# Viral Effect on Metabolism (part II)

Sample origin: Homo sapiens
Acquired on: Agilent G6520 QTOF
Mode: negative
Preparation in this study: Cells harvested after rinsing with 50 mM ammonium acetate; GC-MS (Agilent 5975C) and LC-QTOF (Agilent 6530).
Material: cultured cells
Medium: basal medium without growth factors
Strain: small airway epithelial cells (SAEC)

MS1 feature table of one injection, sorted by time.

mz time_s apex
567.923 1203 1.4e3
545.944 1204 1.7e3
551.941 1204 1.2e3
581.904 1205 1.2e3
447.998 1206 2.5e3
408.010 1207 2.1e3
473.282 1207 1.6e3
932.285 1207 1.1e3
158.926 1208 2.8e3
123.033 1211 1.0e3
209.071 1213 1.4e3
234.923 1214 1.8e3
253.069 1214 1.0e3
134.969 1215 1.4e3
588.977 1218 1.0e3
227.201 1219 1.2e3
624.406 1220 1.0e3
583.340 1221 1.1e3
271.083 1223 1.1e3
473.279 1224 2.1e3
365.234 1224 1.3e3
176.930 1226 1.5e3
475.298 1226 1.2e3
175.163 1226 1.2e3
263.039 1227 1.1e3
325.022 1227 1.0e3
247.054 1228 2.8e3
448.273 1228 1.1e3
270.881 1229 1.3e3
391.251 1229 1.3e3
132.997 1231 1.2e3
450.314 1232 1.7e3
310.903 1234 1.4e3
176.980 1234 1.0e3
177.042 1236 3.1e3
489.272 1236 1.4e3
365.233 1236 1.3e3
275.105 1236 1.2e3
198.955 1237 1.4e3
338.990 1237 1.3e3
235.181 1238 1.1e3
234.923 1239 1.7e3
419.271 1240 1.2e3
214.913 1241 1.2e3
338.986 1242 1.3e3
325.019 1242 1.2e3
271.026 1242 1.1e3
263.036 1243 1.3e3
461.288 1244 1.4e3
448.266 1244 1.0e3
365.228 1245 1.4e3
312.986 1245 1.1e3
409.279 1245 1.1e3
318.261 1246 1.9e3
489.272 1246 1.7e3
253.066 1246 1.1e3
247.052 1247 2.4e3
253.072 1247 1.4e3
249.022 1248 2.3e3
423.275 1248 1.5e3
337.901 1248 1.2e3
591.335 1251 1.2e3
475.302 1251 1.2e3
233.924 1254 1.7e3
365.234 1254 1.4e3
463.288 1255 1.5e3
188.938 1258 1.1e3
234.920 1261 1.4e3
271.471 1261 1.2e3
132.997 1261 1.1e3
440.873 1261 1.1e3
565.938 1262 2.2e3
463.989 1262 1.8e3
307.076 1262 1.1e3
581.921 1263 1.9e3
276.222 1263 1.8e3
559.937 1264 3.2e3
284.267 1264 1.7e3
463.280 1264 1.2e3
365.236 1264 1.2e3
544.958 1265 1.8e3
114.926 1266 1.5e3
259.921 1268 1.2e3
338.894 1269 1.1e3
196.996 1269 1.0e3
375.179 1269 1.0e3
247.055 1270 3.0e3
175.163 1273 1.2e3
176.979 1274 1.0e3
391.250 1275 1.0e3
609.352 1277 1.3e3
134.971 1279 1.6e3
173.078 1279 1.2e3
365.238 1280 1.2e3
132.998 1281 1.1e3
288.913 1282 1.2e3
338.897 1283 1.3e3
450.315 1286 1.6e3
489.281 1287 1.1e3
293.891 1287 1.1e3
192.070 1288 1.0e3
259.923 1289 1.1e3
248.972 1291 1.6e3
167.024 1291 1.5e3
274.880 1291 1.1e3
253.020 1294 2.7e3
188.936 1295 1.3e3
271.026 1295 1.3e3
365.232 1295 1.1e3
214.913 1296 1.3e3
461.287 1298 1.3e3
253.071 1298 1.3e3
270.883 1301 1.3e3
220.887 1301 1.0e3
409.280 1301 1.0e3
263.037 1302 1.2e3
463.287 1304 1.2e3
459.308 1305 1.7e3
609.351 1305 1.3e3
356.991 1305 1.1e3
175.162 1306 1.3e3
288.912 1306 1.2e3
196.904 1307 1.1e3
330.998 1309 1.0e3
137.936 1310 1.2e3
365.240 1310 1.1e3
196.994 1311 1.1e3
475.297 1312 1.0e3
123.034 1314 1.0e3
176.976 1314 1.0e3
186.976 1315 1.9e3
271.027 1316 1.3e3
459.311 1318 1.6e3
198.955 1318 1.5e3
286.912 1320 2.7e3
253.019 1321 2.6e3
448.268 1323 1.2e3
365.227 1324 1.2e3
94.981 1325 1.1e3
591.335 1326 1.2e3
196.992 1328 1.1e3
297.202 1328 1.0e3
204.913 1329 1.4e3
288.915 1329 1.3e3
609.349 1329 1.3e3
325.021 1329 1.1e3
271.030 1330 1.2e3
249.023 1331 2.4e3
253.073 1331 1.1e3
227.202 1332 1.1e3
260.918 1333 1.1e3
473.280 1334 1.5e3
271.026 1335 1.4e3
166.975 1335 1.4e3
286.919 1337 2.9e3
195.035 1337 1.0e3
414.874 1337 1.0e3
288.910 1338 1.4e3
248.974 1338 1.2e3
463.283 1338 1.0e3
312.986 1340 1.2e3
176.980 1340 1.1e3
263.037 1340 1.4e3
352.858 1340 1.3e3
168.966 1342 1.1e3
255.023 1345 1.2e3
423.277 1346 1.3e3
116.072 1346 1.0e3
294.890 1348 1.3e3
275.106 1349 1.1e3
198.955 1350 1.5e3
450.310 1350 1.1e3
423.273 1351 1.2e3
171.138 1351 1.2e3
174.059 1352 1.9e3
249.027 1353 1.6e3
609.356 1355 1.0e3
177.042 1357 2.7e3
272.881 1357 1.0e3
364.237 1358 1.1e3
408.281 1359 2.3e3
609.350 1359 1.2e3
330.995 1361 1.0e3
214.915 1362 1.5e3
260.919 1362 1.4e3
461.288 1362 1.1e3
188.938 1362 1.0e3
176.979 1362 1.0e3
270.881 1363 1.7e3
263.035 1363 1.3e3
271.027 1364 1.6e3
473.277 1366 1.5e3
271.079 1369 1.0e3
215.035 1369 1.0e3
297.028 1369 9.9e2
253.070 1370 1.4e3
176.976 1370 1.2e3
247.054 1371 2.9e3
983.997 1373 1.7e3
318.887 1374 1.5e3
263.037 1375 1.4e3
253.067 1375 1.4e3
271.024 1375 1.3e3
450.313 1376 1.0e3
195.035 1376 1.0e3
447.274 1377 1.6e3
209.068 1378 1.7e3
591.335 1378 1.0e3
168.966 1383 1.2e3
271.029 1384 1.3e3
450.310 1387 1.0e3
271.025 1389 1.6e3
432.264 1389 1.1e3
288.913 1392 1.8e3
439.875 1392 1.3e3
198.955 1394 1.8e3
297.025 1395 1.0e3
312.904 1396 1.1e3
285.095 1397 2.7e3
214.913 1397 1.8e3
288.910 1398 1.6e3
191.019 1398 1.0e3
605.997 1399 1.1e3
132.936 1400 3.1e3
196.904 1401 1.1e3
215.035 1401 1.0e3
253.070 1403 1.5e3
578.814 1403 1.0e3
434.970 1404 1.6e3
132.997 1405 1.1e3
476.840 1407 1.1e3
330.996 1408 1.4e3
263.039 1409 1.3e3
276.221 1409 1.1e3
450.315 1409 1.1e3
456.834 1410 1.4e3
356.994 1411 1.9e3
196.911 1412 1.1e3
195.033 1413 1.3e3
476.334 1414 1.4e3
288.907 1416 1.5e3
500.838 1417 1.1e3
364.889 1422 1.1e3
379.908 1422 1.0e3
380.902 1423 1.5e3
276.222 1424 1.3e3
116.998 1424 1.2e3
198.956 1425 1.4e3
197.035 1426 1.0e3
312.899 1427 1.1e3
609.349 1429 1.1e3
249.022 1430 2.3e3
248.971 1431 1.2e3
192.070 1431 1.0e3
254.905 1432 1.5e3
168.964 1432 1.3e3
263.038 1432 1.2e3
271.028 1433 1.9e3
198.955 1433 1.6e3
288.911 1434 1.9e3
352.857 1435 2.2e3
270.934 1435 1.1e3
132.997 1435 1.1e3
473.282 1437 1.2e3
439.874 1440 1.3e3
116.999 1440 1.2e3
440.871 1443 2.5e3
318.887 1443 1.6e3
255.024 1445 1.1e3
473.274 1446 1.2e3
518.848 1448 1.7e3
288.913 1449 1.8e3
121.130 1452 1.3e3
312.987 1453 1.9e3
270.881 1453 1.8e3
356.995 1454 1.9e3
297.029 1454 1.0e3
253.070 1456 1.5e3
339.894 1456 1.0e3
176.978 1457 1.0e3
260.919 1458 1.6e3
116.997 1458 1.1e3
591.335 1458 9.9e2
288.910 1459 2.1e3
534.807 1459 2.0e3
195.032 1459 1.2e3
271.082 1459 1.1e3
134.971 1460 1.6e3
196.909 1460 1.5e3
447.277 1460 1.3e3
263.039 1461 1.3e3
121.130 1462 1.2e3
263.036 1464 1.3e3
578.813 1464 1.3e3
227.201 1466 1.2e3
196.904 1467 1.3e3
132.997 1467 1.2e3
271.081 1467 1.1e3
247.057 1468 2.9e3
447.272 1468 1.5e3
535.807 1468 1.1e3
456.830 1471 1.8e3
196.909 1472 1.4e3
358.879 1473 1.9e3
476.839 1474 1.6e3
312.901 1474 1.3e3
195.037 1474 1.1e3
171.138 1475 1.2e3
253.070 1476 1.5e3
461.288 1476 1.1e3
473.844 1479 1.4e3
442.868 1479 1.0e3
397.864 1480 2.7e3
202.055 1481 9.9e2
398.862 1483 2.1e3
254.907 1483 1.4e3
578.815 1483 1.3e3
345.013 1486 1.2e3
271.029 1487 1.8e3
475.841 1487 1.8e3
459.311 1487 1.5e3
450.312 1487 1.1e3
247.055 1488 2.8e3
121.130 1488 1.2e3
364.887 1490 1.3e3
293.890 1491 2.2e3
337.232 1491 1.0e3
356.993 1493 2.4e3
216.918 1493 1.0e3
198.954 1495 1.6e3
380.903 1496 1.3e3
204.913 1498 1.1e3
249.024 1499 2.7e3
168.964 1500 1.2e3
276.932 1502 1.0e3
599.376 1503 1.1e3
186.975 1505 3.1e3
473.281 1506 1.3e3
247.057 1507 3.2e3
263.039 1509 1.4e3
198.956 1509 1.3e3
155.061 1509 1.2e3
196.904 1511 1.7e3
312.900 1511 1.3e3
195.032 1511 1.2e3
330.997 1512 1.5e3
284.267 1512 1.5e3
609.351 1514 1.3e3
176.979 1514 1.1e3
257.923 1515 2.4e3
356.992 1515 2.0e3
270.883 1515 1.6e3
254.906 1515 1.4e3
116.998 1515 1.1e3
435.286 1516 1.5e3
476.839 1518 1.4e3
412.823 1519 1.7e3
275.106 1520 1.4e3
354.855 1520 1.0e3
297.029 1520 1.0e3
476.328 1522 1.1e3
288.910 1524 2.2e3
263.037 1524 1.5e3
473.278 1526 1.2e3
270.880 1528 1.9e3
198.954 1528 1.2e3
780.027 1528 1.0e3
176.930 1529 2.3e3
294.890 1529 2.2e3
260.919 1529 1.4e3
370.868 1530 2.9e3
500.837 1530 1.1e3
354.853 1530 1.0e3
255.025 1532 1.0e3
176.978 1533 1.1e3
167.024 1534 1.1e3
116.995 1535 1.1e3
255.022 1536 1.1e3
271.025 1537 1.7e3
260.918 1537 1.4e3
196.991 1538 1.0e3
473.847 1539 1.2e3
247.054 1540 2.7e3
293.889 1540 2.1e3
196.993 1540 1.4e3
192.903 1541 2.8e3
955.972 1542 2.6e3
983.997 1542 2.1e3
1034.991 1542 1.2e3
395.867 1546 2.1e3
473.842 1546 1.0e3
356.994 1548 2.0e3
168.964 1548 1.3e3
204.913 1551 1.0e3
121.130 1552 1.2e3
216.918 1552 1.1e3
132.995 1554 1.3e3
270.938 1554 1.0e3
354.856 1555 1.3e3
337.234 1556 1.0e3
